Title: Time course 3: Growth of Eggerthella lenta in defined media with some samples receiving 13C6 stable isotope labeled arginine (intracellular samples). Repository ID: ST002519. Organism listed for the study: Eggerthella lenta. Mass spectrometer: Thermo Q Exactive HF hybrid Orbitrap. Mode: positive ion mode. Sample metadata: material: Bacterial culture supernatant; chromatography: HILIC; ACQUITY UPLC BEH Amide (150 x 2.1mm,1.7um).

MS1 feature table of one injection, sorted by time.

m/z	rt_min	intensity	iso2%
241.2279	1.04	2.4e5	-
193.9301	1.04	2.4e5	-
154.9670	1.04	2.3e5	-
155.9744	1.04	1.6e5	-
158.9725	1.05	2.8e5	-
88.9321	1.05	2.7e5	-
314.0145	1.05	2.7e5	-
306.9017	1.05	2.5e5	-
336.8032	1.05	2.4e5	-
115.9642	1.05	2.4e5	-
117.9798	1.05	2.3e5	-
104.9591	1.05	2.0e5	-
116.9518	1.05	1.8e5	-
391.7962	1.05	1.7e5	-
192.0555	1.05	1.7e5	-
537.7270	1.05	1.6e5	-
400.8220	1.05	1.5e5	-
245.8656	1.05	1.4e5	-
262.8775	1.05	1.4e5	-
62.9294	1.05	1.4e5	-
610.6527	1.05	1.3e5	-
390.8379	1.05	1.2e5	-
108.0577	1.06	3.0e5	-
100.9569	1.06	2.9e5	-
214.0617	1.06	2.3e5	-
126.9676	1.06	2.2e5	-
453.1672	1.06	1.8e5	-
105.0700	1.06	1.7e5	-
304.9027	1.06	1.6e5	-
486.2658	1.06	1.4e5	-
147.9522	1.08	1.6e5	-
143.9811	1.08	1.5e5	-
70.9419	1.08	1.2e5	-
137.9877	1.09	2.4e5	-
226.2168	1.09	2.1e5	-
226.0121	1.09	1.3e5	-
170.0965	1.09	1.3e5	-
115.9794	1.09	9.4e4	-
200.1643	1.10	2.6e5	-
127.9677	1.10	1.2e5	-
146.9895	1.10	7.5e4	-
97.9510	1.10	6.7e4	-
129.9587	1.11	3.3e5	-
100.5102	1.11	3.0e5	-
141.9897	1.11	2.4e5	-
290.8874	1.11	1.7e5	-
102.0550	1.11	1.2e5	-
128.1072	1.11	1.1e5	-
197.1659	1.11	1.0e5	-
449.8145	1.11	9.7e4	-
98.9659	1.11	9.0e4	-
197.1669	1.11	8.6e4	-
84.0809	1.12	3.1e5	-
172.1335	1.12	2.9e5	-
274.2743	1.12	2.8e5	-
185.9835	1.12	2.7e5	-
107.0704	1.12	2.6e5	-
224.2008	1.12	2.6e5	-
223.2166	1.12	2.6e5	-
304.8923	1.12	2.5e5	-
109.0225	1.12	2.5e5	-
119.0717	1.12	2.4e5	-
182.1905	1.12	2.4e5	-
110.5219	1.12	2.3e5	-
144.9570	1.12	2.1e5	-
112.0180	1.12	2.0e5	-
89.1074	1.12	1.9e5	-
116.1435	1.12	1.7e5	-
98.0137	1.12	1.6e5	-
136.0619	1.12	1.4e5	-
159.0268	1.12	1.4e5	-
73.0649	1.12	1.4e5	-
218.2121	1.12	1.3e5	-
111.9845	1.12	1.3e5	-
232.1135	1.12	1.2e5	-
104.0707	1.12	1.2e5	-
408.7880	1.12	1.2e5	-
250.8587	1.12	9.9e4	-
68.9936	1.12	9.5e4	-
84.0446	1.12	9.0e4	-
220.1327	1.12	8.8e4	-
136.0758	1.12	8.5e4	-
170.0272	1.13	2.9e5	-
95.0492	1.13	2.8e5	-
180.1597	1.13	2.2e5	-
114.9642	1.13	1.9e5	-
139.9962	1.13	1.6e5	-
89.0598	1.13	1.5e5	-
197.0012	1.13	1.5e5	-
272.2950	1.13	1.4e5	-
144.0656	1.13	1.3e5	-
146.0812	1.13	1.3e5	-
120.1035	1.13	1.3e5	-
355.8766	1.13	9.3e4	-
201.8655	1.13	9.1e4	-
153.1023	1.13	8.4e4	-
230.1758	1.13	3.0e5	-
178.1594	1.13	3.0e5	-
202.1227	1.13	2.6e5	-
125.0711	1.13	2.3e5	-
